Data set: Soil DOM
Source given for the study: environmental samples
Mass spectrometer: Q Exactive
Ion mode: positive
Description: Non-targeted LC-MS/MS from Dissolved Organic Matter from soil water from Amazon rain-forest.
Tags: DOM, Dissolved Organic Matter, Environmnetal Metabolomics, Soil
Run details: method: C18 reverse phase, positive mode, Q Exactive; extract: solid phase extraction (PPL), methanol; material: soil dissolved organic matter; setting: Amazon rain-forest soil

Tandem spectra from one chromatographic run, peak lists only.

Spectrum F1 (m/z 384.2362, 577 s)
81.0699 <27>
88.0753 <177>
95.0852 <30>
107.0851 <69>
121.1007 <86>
123.1163 <41>
135.0798 <114>
149.0951 <31>
153.0902 <67>
163.1116 <97>
167.1062 <66>
169.1213 <70>
189.0897 <175>
207.1007 <109>
233.1892 <70>
257.1888 <40>
261.1833 <41>
275.1993 <33>
279.1927 <151>
285.1823 <39>
289.1779 <117>
293.2092 <118>
303.1936 <999>
317.1719 <28>
321.2048 <45>
331.1891 <114>
349.1999 <621>
367.2114 <191>

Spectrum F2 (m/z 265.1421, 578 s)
115.0750 <30>
121.0277 <98>
143.0700 <43>
149.0591 <837>
177.0901 <36>
205.1214 <898>
233.1163 <999>
265.1447 <17>

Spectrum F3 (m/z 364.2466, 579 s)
109.0644 <99>
111.0800 <186>
119.0848 <78>
129.0905 <46>
133.1005 <137>
139.0747 <104>
147.1160 <59>
149.0956 <87>
157.1004 <69>
159.1159 <48>
161.0955 <106>
175.1110 <155>
187.1108 <53>
193.1212 <83>
201.1263 <55>
203.1057 <76>
219.1371 <60>
227.1778 <50>
255.1733 <176>
269.1885 <69>
273.1838 <110>
287.1992 <59>
297.1833 <134>
301.2146 <93>
305.2099 <45>
315.1940 <107>
329.2094 <292>
347.2204 <999>

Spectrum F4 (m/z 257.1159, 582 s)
81.0697 <12>
83.0858 <11>
105.0331 <999>
128.8963 <10>
211.0573 <46>
225.0724 <61>
229.1215 <106>
239.1056 <12>
240.0956 <485>
257.1176 <144>

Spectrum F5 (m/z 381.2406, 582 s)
81.0696 <276>
89.0711 <138>
95.0848 <481>
105.0696 <178>
109.0643 <170>
129.0479 <205>
130.9944 <138>
131.0265 <162>
131.0846 <168>
133.1001 <135>
145.0425 <207>
145.1001 <275>
147.1167 <162>
149.1316 <140>
167.1067 <191>
173.1313 <209>
174.1273 <270>
231.1386 <177>
249.0159 <129>
344.4283 <173>
346.1662 <211>
363.2300 <194>
381.2437 <999>

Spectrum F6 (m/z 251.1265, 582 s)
79.0539 <18>
81.0696 <124>
91.0537 <22>
93.0695 <36>
95.0852 <89>
97.0642 <30>
107.0852 <37>
109.1006 <47>
119.0850 <23>
121.1003 <22>
133.0999 <29>
135.1158 <22>
139.0382 <200>
149.0587 <37>
149.1323 <24>
159.1159 <38>
173.1317 <33>
177.0914 <27>
177.1271 <183>
191.1054 <23>
195.0644 <130>
195.1006 <999>
205.1210 <78>
209.1155 <130>
214.2197 <17>
219.1374 <29>
233.1506 <26>
251.1265 <283>

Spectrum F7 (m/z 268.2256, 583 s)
79.0541 <53>
81.0697 <834>
83.0853 <211>
85.0645 <38>
91.0537 <35>
93.0696 <186>
95.0851 <999>
97.1008 <113>
107.0850 <179>
109.1007 <703>
119.0851 <102>
121.1006 <383>
123.1162 <414>
133.1006 <116>
135.1164 <235>
137.0957 <81>
137.1321 <29>
145.1000 <36>
147.1164 <32>
149.1315 <151>
151.1112 <83>
195.1371 <34>
205.1947 <175>
215.1787 <171>
233.1892 <139>
250.2152 <28>
251.1994 <333>
268.2272 <200>

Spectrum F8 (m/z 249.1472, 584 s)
81.0696 <29>
84.9594 <45>
85.0645 <999>
101.0313 <23>
107.0488 <52>
134.8736 <23>
135.0798 <252>
147.1156 <43>
149.0594 <216>
161.0942 <28>
175.1108 <202>
189.0904 <27>
201.1624 <29>
203.1415 <27>
219.1732 <31>
231.1366 <131>
232.1391 <25>
249.1486 <240>

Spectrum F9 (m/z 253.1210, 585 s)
91.0538 <16>
105.0330 <57>
119.0848 <14>
135.1159 <11>
175.0746 <892>
178.0765 <25>
193.1003 <23>
207.0795 <112>
211.1111 <13>
219.0797 <16>
220.0874 <39>
235.1107 <999>
253.1210 <695>

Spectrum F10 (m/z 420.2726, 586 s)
95.0852 <119>
107.0851 <223>
109.1007 <621>
119.0850 <149>
121.1006 <134>
133.1005 <114>
145.1005 <149>
157.1004 <123>
159.1161 <130>
161.0954 <182>
163.1110 <150>
171.1161 <130>
173.0953 <260>
175.1108 <110>
185.1317 <103>
197.1310 <65>
203.1422 <65>
213.1264 <234>
213.1623 <67>
227.1429 <97>
227.1782 <145>
229.1578 <117>
241.1941 <125>
251.1785 <127>
269.1887 <999>
287.1991 <721>
297.1835 <105>
315.1941 <250>

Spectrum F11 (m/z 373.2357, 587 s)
81.0697 <60>
93.0694 <32>
99.0800 <77>
105.0693 <19>
107.0849 <71>
119.0849 <47>
121.1004 <34>
123.0798 <42>
125.0955 <591>
128.0611 <19>
133.1007 <49>
137.0954 <65>
143.0849 <228>
145.1007 <36>
161.0954 <999>
173.0953 <207>
187.1109 <42>
211.1104 <39>
213.1263 <40>
225.1267 <42>
227.1431 <19>
241.1573 <41>
259.1677 <110>
267.1727 <143>
285.1830 <228>
337.2156 <36>
355.2246 <152>
373.2361 <970>

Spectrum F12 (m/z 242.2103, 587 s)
81.0697 <585>
83.0853 <382>
85.0645 <94>
91.0538 <90>
93.0695 <143>
95.0852 <999>
97.1008 <627>
107.0849 <212>
109.1007 <617>
111.0800 <92>
111.1165 <198>
119.0852 <182>
121.1003 <182>
123.1162 <403>
125.0956 <168>
131.9739 <94>
133.1006 <335>
137.0953 <125>
147.1157 <195>
149.1317 <93>
151.1111 <141>
159.9685 <193>
165.1630 <156>
177.9787 <154>
189.1629 <890>
207.1736 <421>
225.1842 <123>
242.2104 <285>

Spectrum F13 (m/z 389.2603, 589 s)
81.0698 <50>
99.0913 <70>
104.0495 <38>
119.0487 <141>
119.0853 <28>
121.1006 <37>
123.1162 <40>
155.1537 <999>
178.0316 <300>
179.1449 <27>
180.9580 <33>
199.1021 <30>
226.0867 <29>
237.2311 <130>
269.1876 <30>
311.1985 <43>
329.2109 <34>
357.2050 <40>
371.2200 <124>

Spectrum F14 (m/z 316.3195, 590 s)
85.1010 <29>
88.0754 <114>
102.0909 <9>
106.0858 <250>
116.0702 <6>
298.3077 <9>
316.3196 <999>

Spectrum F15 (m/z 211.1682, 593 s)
81.0696 <49>
85.0281 <275>
91.9123 <19>
93.0696 <12>
95.0852 <72>
97.0644 <999>
97.1008 <73>
99.0435 <14>
107.0853 <20>
109.0644 <17>
109.1008 <62>
111.0798 <16>
111.1163 <24>
113.0592 <26>
115.1111 <152>
115.8580 <11>
123.0798 <71>
128.9499 <88>
133.1005 <24>
137.0954 <193>
141.0897 <84>
146.9604 <49>
155.1060 <512>
162.8202 <12>
169.9771 <11>
175.1468 <40>
193.1582 <178>
211.1684 <610>

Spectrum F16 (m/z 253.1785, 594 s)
81.0333 <15>
95.0486 <29>
97.0279 <73>
99.0436 <24>
109.1007 <11>
113.0592 <15>
123.0434 <75>
137.0954 <18>
141.0539 <440>
151.1109 <35>
179.1058 <166>
197.1162 <999>
253.1785 <186>

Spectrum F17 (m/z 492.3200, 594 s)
83.0489 <16>
107.0848 <26>
109.0646 <18>
109.1012 <22>
111.0800 <18>
119.0849 <18>
121.1001 <19>
133.1002 <20>
135.0797 <21>
135.1161 <18>
149.1315 <16>
159.1152 <17>
167.1060 <16>
171.1158 <17>
173.0950 <20>
191.1069 <19>
205.1210 <21>
243.1344 <21>
251.0451 <475>
299.1615 <25>
307.1076 <603>
337.2128 <23>
363.1704 <999>
365.2115 <17>
383.2200 <52>
415.2449 <64>
419.2321 <445>
475.2977 <124>

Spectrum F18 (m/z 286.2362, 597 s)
81.0697 <68>
83.0853 <43>
93.0695 <35>
95.0851 <123>
97.0644 <24>
97.1008 <42>
107.0850 <36>
109.1007 <100>
111.0800 <23>
111.1164 <26>
121.1006 <86>
123.1162 <27>
124.1115 <24>
135.1161 <94>
138.1271 <43>
149.1318 <35>
152.1427 <60>
166.1583 <34>
191.1785 <136>
201.1627 <38>
208.2051 <165>
209.1891 <77>
218.1895 <27>
226.2156 <34>
236.1998 <56>
237.1838 <20>
254.2103 <999>
286.2355 <22>

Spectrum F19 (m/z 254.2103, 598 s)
79.0541 <17>
81.0698 <128>
83.0854 <67>
93.0695 <66>
95.0852 <216>
97.0643 <18>
97.1008 <83>
107.0852 <64>
109.1008 <148>
110.0963 <21>
111.0803 <20>
111.1162 <51>
121.1008 <113>
123.1160 <18>
124.1117 <77>
135.1167 <115>
138.1272 <102>
149.1317 <23>
152.1431 <140>
166.1579 <71>
191.1786 <125>
201.1631 <28>
208.2051 <342>
209.1889 <29>
218.1900 <75>
226.2162 <67>
236.2006 <92>
254.2104 <999>

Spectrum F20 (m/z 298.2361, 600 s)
79.0541 <126>
81.0698 <390>
83.0853 <153>
91.0539 <102>
93.0695 <268>
95.0852 <319>
97.0645 <85>
97.1008 <152>
105.0695 <108>
107.0852 <224>
109.1009 <254>
119.0850 <167>
121.1008 <419>
123.1161 <235>
133.1007 <252>
135.1161 <220>
137.0955 <92>
137.1319 <176>
147.1162 <266>
161.1312 <105>
165.1268 <77>
189.1629 <82>
203.1788 <741>
213.1629 <125>
221.1893 <504>
238.2158 <413>
249.1839 <999>
266.2103 <634>

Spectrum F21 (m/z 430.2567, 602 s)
95.0852 <102>
105.0696 <58>
107.0850 <58>
111.0798 <50>
156.1011 <187>
168.1010 <204>
189.1632 <201>
197.1314 <285>
200.0909 <485>
203.1427 <106>
215.1425 <160>
239.1421 <978>
239.1649 <48>
248.1637 <58>
258.1485 <51>
260.1633 <134>
264.1578 <127>
265.1798 <73>
266.1888 <48>
295.2040 <99>
306.1689 <51>
308.2375 <195>
310.1792 <54>
342.2414 <60>
352.2258 <999>
370.2365 <724>
388.2470 <419>
430.2592 <238>

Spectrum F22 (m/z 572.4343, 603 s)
83.0853 <50>
85.1010 <424>
87.0441 <67>
89.0594 <999>
99.1164 <34>
117.0904 <44>
133.0855 <613>
141.1625 <41>
161.0955 <31>
177.1113 <202>
212.7867 <31>
213.7972 <30>
273.2403 <36>
415.2487 <38>
555.4077 <41>

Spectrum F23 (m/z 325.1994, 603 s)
111.0434 <58>
115.0383 <33>
125.0589 <12>
149.0952 <13>
153.0538 <96>
163.0380 <12>
163.1108 <18>
181.0485 <56>
181.1212 <32>
191.1055 <58>
209.1161 <999>
219.1004 <29>
237.1108 <772>
251.1262 <24>
269.1366 <158>
293.1728 <63>
325.1991 <39>

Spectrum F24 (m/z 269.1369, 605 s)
83.0489 <17>
111.0436 <92>
115.0385 <55>
125.0590 <24>
135.0435 <13>
135.1164 <12>
147.1158 <12>
149.0955 <17>
153.0540 <122>
163.0385 <12>
163.1116 <30>
181.0489 <59>
181.0850 <12>
181.1217 <50>
191.1058 <82>
209.1164 <999>
213.1114 <18>
219.1005 <31>
228.2675 <16>
237.1112 <435>
251.1246 <24>
251.1999 <21>
269.1338 <30>

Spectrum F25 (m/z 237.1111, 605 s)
83.0490 <50>
93.0695 <11>
95.0851 <13>
97.0647 <16>
107.0481 <10>
107.0857 <15>
109.0278 <17>
111.0436 <214>
111.0802 <16>
121.1009 <13>
125.0593 <62>
125.9636 <11>
135.0434 <41>
145.1004 <11>
149.9612 <11>
153.0539 <203>
153.1266 <27>
163.0383 <12>
163.1113 <58>
172.9761 <59>
181.0488 <98>
181.1219 <105>
191.1055 <153>
195.1015 <10>
209.1164 <999>
219.1007 <36>
237.1108 <135>

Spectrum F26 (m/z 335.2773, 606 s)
81.0697 <13>
83.0852 <63>
85.1009 <560>
89.0594 <999>
95.0853 <11>
97.1007 <13>
99.1164 <14>
105.0694 <12>
107.0700 <63>
109.1007 <17>
133.0854 <436>
141.1630 <17>
151.0958 <62>
177.1114 <78>
195.1217 <435>
335.2762 <80>

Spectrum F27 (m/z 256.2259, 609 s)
79.0541 <61>
81.0698 <686>
83.0853 <617>
85.0645 <57>
93.0696 <73>
95.0853 <999>
97.0646 <58>
97.1007 <683>
107.0851 <201>
109.1009 <430>
111.1163 <379>
119.0851 <183>
121.1007 <469>
123.1162 <331>
125.0955 <83>
133.0858 <54>
133.1006 <199>
135.1161 <178>
137.1317 <225>
139.1112 <226>
147.1162 <303>
151.1112 <158>
161.1321 <60>
165.1262 <151>
179.1782 <59>
203.1789 <792>
221.1894 <475>
256.2257 <395>

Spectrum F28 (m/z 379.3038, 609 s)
83.0854 <80>
85.1010 <383>
89.0595 <999>
91.9092 <54>
95.0850 <81>
107.0697 <53>
120.1326 <49>
123.1169 <50>
133.0854 <604>
137.1323 <48>
174.1260 <70>
177.1120 <81>
239.1476 <207>
291.3295 <56>
315.0394 <98>

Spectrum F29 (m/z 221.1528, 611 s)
107.0844 <17>
119.0849 <147>
121.1002 <19>
123.0798 <22>
137.0591 <256>
137.0956 <226>
147.0800 <121>
151.0747 <158>
156.9686 <26>
161.0950 <31>
165.0904 <999>
175.1479 <29>
201.7702 <16>
203.1426 <21>
221.1532 <309>

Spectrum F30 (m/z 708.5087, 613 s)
235.0205 <27>
251.0480 <32>
288.6965 <31>
327.0774 <136>
383.1396 <341>
439.2012 <605>
495.1972 <55>
495.2643 <999>
551.3256 <497>
607.3912 <502>
663.4509 <367>
